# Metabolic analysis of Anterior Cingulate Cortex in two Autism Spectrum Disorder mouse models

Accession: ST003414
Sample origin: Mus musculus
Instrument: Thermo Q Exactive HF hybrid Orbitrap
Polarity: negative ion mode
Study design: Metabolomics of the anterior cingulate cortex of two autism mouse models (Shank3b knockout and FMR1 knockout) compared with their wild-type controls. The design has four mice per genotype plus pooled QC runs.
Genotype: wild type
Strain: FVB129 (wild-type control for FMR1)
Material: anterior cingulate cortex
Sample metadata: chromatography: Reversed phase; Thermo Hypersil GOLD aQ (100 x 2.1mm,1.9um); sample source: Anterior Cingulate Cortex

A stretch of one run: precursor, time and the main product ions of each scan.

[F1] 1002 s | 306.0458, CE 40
**Strong** 130.0177 131.0137 174.0245 175.0208 244.0271 288.0344 302.3020 306.0452
**Medium** 52.9618 102.9678 262.0397

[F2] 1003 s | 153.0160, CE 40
**Strong** 133.0096
**Medium** 153.0161
**Weak** 78.9590 89.0027 101.1318

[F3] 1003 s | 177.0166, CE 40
**Strong** 59.0140 94.9810 108.9962 118.9255 140.0538 145.0300 146.8993 177.0181

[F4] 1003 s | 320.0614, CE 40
**Strong** 54.9602 58.2836 61.1295 62.3904 63.8477 64.3849 101.1340 288.0366

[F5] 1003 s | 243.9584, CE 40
**Strong** 141.9292 142.9254 243.9592
**Medium** 67.0587

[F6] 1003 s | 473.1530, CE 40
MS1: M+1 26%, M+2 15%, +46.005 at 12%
**Strong** 411.9879 423.1218 473.1532
**Medium** 213.9849 223.0255

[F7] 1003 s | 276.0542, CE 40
**Strong** 130.0178 131.0139 144.0336 145.0297 232.0478 276.0558
**Medium** 65.9552 132.0135 183.8224 224.8456 244.0292 258.0447

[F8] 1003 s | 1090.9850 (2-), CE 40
**Strong** 290.0886 1090.9857
**Medium** 154.0537 281.4586 302.2948 637.0992 816.3210 1432.4724 1890.8539 1891.8868 1892.8763 1956.0333
**Weak** 185.4917

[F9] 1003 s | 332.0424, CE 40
**Strong** 113.8576 126.1319 202.9649 314.0317

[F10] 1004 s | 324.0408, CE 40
**Strong** 54.5162 58.7211 60.0549 111.2923 284.4796 287.3724 293.9445 300.7016

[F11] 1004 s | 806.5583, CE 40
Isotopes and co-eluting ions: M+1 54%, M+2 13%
**Strong** 101.1333 199.1064 224.9651 253.2190 255.2344 261.9386 277.2103 302.3033 376.3719

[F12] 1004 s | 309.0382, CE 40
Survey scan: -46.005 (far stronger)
**Strong** 53.0070 96.9595 168.0148 177.0161 181.2209 291.0271 302.2840

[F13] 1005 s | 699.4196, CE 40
**Strong** 78.9595 93.9015 94.0442 101.1339 174.8407 191.0473 281.2504 302.2948 395.1735 639.3914 671.8965

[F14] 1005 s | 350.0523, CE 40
**Strong** 64.8991 91.0034 91.0100 125.9961 172.9485 218.0310

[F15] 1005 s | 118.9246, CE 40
**Strong** 118.9246
**Weak** 99.9264 101.1353 101.9241

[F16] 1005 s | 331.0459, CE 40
**Strong** 54.9185 191.8520 218.8446 224.7665 247.0629 302.2759 302.3165 313.0351 331.0454

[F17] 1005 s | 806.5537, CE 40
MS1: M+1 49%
**Strong** 78.9592 94.9001 96.9606 101.0888 131.8576 255.2347 806.5421

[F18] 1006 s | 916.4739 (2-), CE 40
**Strong** 290.0879 916.4729
**Medium** 142.0515 302.2749 894.4711 1542.8281 1543.8323
**Weak** 195.4531 228.8477 350.3823

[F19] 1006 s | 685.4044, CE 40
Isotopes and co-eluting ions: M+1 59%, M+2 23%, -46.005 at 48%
**Strong** 331.8451 363.1508 381.1595 615.8462 625.3803

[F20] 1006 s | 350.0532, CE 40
**Strong** 86.0987 98.0104 112.9873 162.9881 218.0324 302.2927 314.0347 332.0431

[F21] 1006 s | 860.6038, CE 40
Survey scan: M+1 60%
**Strong** 78.9596 118.0953 142.0950 160.2011 281.2494 435.7208 504.5002 574.8117

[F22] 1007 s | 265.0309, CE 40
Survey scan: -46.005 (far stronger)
**Strong** 131.0141 133.0095 221.0229 265.0318
**Medium** 247.0228
**Weak** 59.0141 66.9039 96.9604 126.9809 245.0246

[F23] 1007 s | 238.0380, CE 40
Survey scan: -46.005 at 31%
**Strong** 59.0140
**Medium** 60.0173 61.0183 101.1351 119.0122 177.9494 220.8429

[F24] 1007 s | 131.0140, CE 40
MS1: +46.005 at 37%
**Strong** 115.9210 131.0142
**Medium** 59.6835 82.2392

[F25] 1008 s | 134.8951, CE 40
**Strong** 134.8950
**Medium** 99.9263 101.1375 120.9768
**Weak** 70.0511

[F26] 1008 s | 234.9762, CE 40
**Strong** 59.0140
**Weak** 89.9258 103.0019 148.9398 190.9861 191.9846 207.9533 234.9762

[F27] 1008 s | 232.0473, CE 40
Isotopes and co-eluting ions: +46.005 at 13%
**Strong** 232.0471
**Medium** 59.0139
**Weak** 86.0100 87.0065 143.9252

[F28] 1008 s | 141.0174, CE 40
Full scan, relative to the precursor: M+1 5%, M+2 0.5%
**Strong** 59.0141
**Weak** 56.9311

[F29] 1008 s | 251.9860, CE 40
**Strong** 101.1394 106.4019 112.5657 186.2642 191.9648 209.9754

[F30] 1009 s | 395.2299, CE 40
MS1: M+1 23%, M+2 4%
**Strong** 59.0140 302.2655 302.3012
**Medium** 88.7180

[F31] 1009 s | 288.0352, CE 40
**Strong** 288.0352
**Weak** 54.4321 79.5848 88.9945 244.0270

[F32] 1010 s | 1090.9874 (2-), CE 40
**Strong** 290.0874 1090.9948
**Medium** 154.3512 302.2966 501.8639 586.7681 1624.1770

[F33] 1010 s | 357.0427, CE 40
**Strong** 150.1984 184.0980 313.0353 357.0422

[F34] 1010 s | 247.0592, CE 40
**Strong** 115.0214 203.0363 247.0608
**Medium** 51.9577

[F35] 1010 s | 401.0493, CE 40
**Strong** 149.1304 300.0012 302.3119 357.0406 383.0384 401.0476

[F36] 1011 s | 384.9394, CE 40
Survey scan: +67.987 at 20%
**Strong** 59.0142 127.8387 207.9790
**Medium** 82.9858

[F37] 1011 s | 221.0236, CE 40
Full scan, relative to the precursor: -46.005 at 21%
**Strong** 221.0235
**Medium** 89.0026
**Weak** 87.0066 107.0130 129.9043 131.8818 133.0099 177.0164 178.0157 178.9481 203.0131

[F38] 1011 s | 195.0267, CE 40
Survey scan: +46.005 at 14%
**Strong** 59.0140 131.0146 132.0135 133.0095 175.0229 177.0168

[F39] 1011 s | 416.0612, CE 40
**Strong** 115.9614 302.2901 398.0501 416.0605

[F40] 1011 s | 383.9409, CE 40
**Strong** 59.0140 235.9744 302.2556 302.2978
**Medium** 52.9273 60.0016 74.9527 217.2106 353.8744 379.3803

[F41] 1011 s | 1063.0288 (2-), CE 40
**Strong** 183.5952 290.0893 452.5514 664.5038 916.9665 917.4744

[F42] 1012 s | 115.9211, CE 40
**Strong** 99.9262 115.9210
**Weak** 99.9054 100.9265

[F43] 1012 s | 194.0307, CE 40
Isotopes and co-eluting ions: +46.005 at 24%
**Strong** 59.0141 98.0630 130.0175 131.0143 174.0255 176.0206 186.9449

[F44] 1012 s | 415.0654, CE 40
**Strong** 87.0738 302.2947 397.0504 415.0628

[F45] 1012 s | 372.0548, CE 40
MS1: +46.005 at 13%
**Strong** 59.0140 101.1359 101.8928 328.0457 372.0546

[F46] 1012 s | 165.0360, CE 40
**Strong** 145.0296
**Medium** 70.0007 101.1413 146.0285 149.0092

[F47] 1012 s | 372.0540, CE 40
**Strong** 163.8956 226.7566 231.1653 328.0439 358.0388 372.0540

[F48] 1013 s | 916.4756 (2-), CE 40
**Strong** 188.5984 290.0921 302.2874 542.3050 916.4708 1187.8412

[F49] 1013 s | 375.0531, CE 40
**Strong** 175.0382 206.9952 255.1481 357.0429

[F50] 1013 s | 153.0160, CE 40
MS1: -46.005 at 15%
**Strong** 133.0097
**Medium** 153.0158
**Weak** 63.4931 66.4090

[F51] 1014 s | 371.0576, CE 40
**Strong** 59.0141 75.0212 149.1346 163.9826 190.0560 247.9436 302.2968 327.0498 357.0382 371.0581

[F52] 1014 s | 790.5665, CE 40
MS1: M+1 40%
**Strong** 59.0140 62.8929 78.0859 222.8611 244.9745 253.2181 255.2338 276.2523 716.5132

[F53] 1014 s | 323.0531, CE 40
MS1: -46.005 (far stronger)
**Strong** 59.6042 75.8542 102.5907 107.5770 208.0804

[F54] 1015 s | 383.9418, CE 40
**Strong** 59.0140 193.9637 235.9748
**Medium** 71.0588 79.0846 91.9364

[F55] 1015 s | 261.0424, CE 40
**Strong** 129.0213 130.0175 131.0140 261.0426
**Medium** 217.0351 218.0315 243.0316
**Weak** 129.9943 130.0469 219.0282 244.0282

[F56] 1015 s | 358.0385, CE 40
**Strong** 314.0303 358.0389
**Medium** 70.9285 116.0759 289.3275 315.0276 344.7745

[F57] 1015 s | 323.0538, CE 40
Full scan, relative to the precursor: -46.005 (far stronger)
**Strong** 80.9717 132.8792 177.0168 185.2185 216.0621 302.2824

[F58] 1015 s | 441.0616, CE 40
**Strong** 129.0423 132.1602 265.0131 441.0622

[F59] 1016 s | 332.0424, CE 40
**Strong** 288.0351 314.0311 332.0422
**Medium** 233.9492 260.1747 289.0345 302.2731 302.3051

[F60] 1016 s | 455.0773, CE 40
**Strong** 101.9940 253.8875 302.3018 372.1653 440.2470 455.0739

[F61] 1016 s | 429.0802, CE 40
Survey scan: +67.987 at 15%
**Strong** 52.5047 57.7868 135.1385

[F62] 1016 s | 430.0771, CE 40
**Strong** 82.9116 149.1227 252.0519 255.9692 288.3125 398.0508 416.8093

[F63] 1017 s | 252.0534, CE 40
**Strong** 60.3579 67.7831 79.6861 116.4288 142.0352 166.1040 177.9498

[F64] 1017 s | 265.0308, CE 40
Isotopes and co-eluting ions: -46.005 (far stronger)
**Strong** 131.0139 133.0094 221.0233 265.0320
**Medium** 247.0206
**Weak** 61.8980 80.9658 84.9290 95.0588 132.0131 134.0090 135.0050 245.0259 252.8531 260.8534

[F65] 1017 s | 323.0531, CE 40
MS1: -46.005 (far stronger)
**Strong** 65.0149 114.9893 144.9447 177.0168 302.2911

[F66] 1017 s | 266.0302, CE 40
**Strong** 111.1031 132.0133 133.0096 134.0085 135.0050 153.1116

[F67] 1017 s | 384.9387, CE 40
**Strong** 59.0141 193.9635 261.1739 371.0607
**Medium** 193.9168

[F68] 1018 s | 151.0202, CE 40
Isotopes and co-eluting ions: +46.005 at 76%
**Strong** 131.0141 132.0135
**Medium** 136.0166 151.0207
**Weak** 68.0777

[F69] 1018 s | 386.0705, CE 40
**Strong** 59.0140 244.9814 302.2865 386.0702

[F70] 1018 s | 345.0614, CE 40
**Strong** 122.1368 289.6981 327.0499 345.0599

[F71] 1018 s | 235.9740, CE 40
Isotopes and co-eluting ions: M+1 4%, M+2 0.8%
**Strong** 59.0140
**Medium** 191.9846
**Weak** 60.0174 208.9508 235.9741

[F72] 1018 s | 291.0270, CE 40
**Strong** 131.0141 145.0300 291.0274
**Medium** 109.0089 122.8636 135.9119 179.0368 247.0236 247.0599

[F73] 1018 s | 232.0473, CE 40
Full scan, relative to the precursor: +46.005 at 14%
**Strong** 232.0472
**Weak** 59.0138 86.0104 87.0070 101.0054 101.0227 130.0180 143.9246 172.9393

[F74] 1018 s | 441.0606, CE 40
**Strong** 81.8492 95.4763 104.7104 137.4537 171.0849 224.0952 260.4900 441.0599

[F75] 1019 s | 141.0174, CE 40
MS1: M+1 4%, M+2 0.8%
**Strong** 59.0140
**Weak** 55.0458 56.5069 57.1595 66.9210 79.3540 83.5414 87.2414 101.7676 104.1976

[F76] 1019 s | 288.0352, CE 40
**Strong** 288.0354
**Weak** 56.9615 73.0695 244.0295

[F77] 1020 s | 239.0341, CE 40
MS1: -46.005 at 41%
**Strong** 59.0140
**Medium** 60.0174 149.1231
**Weak** 152.9332
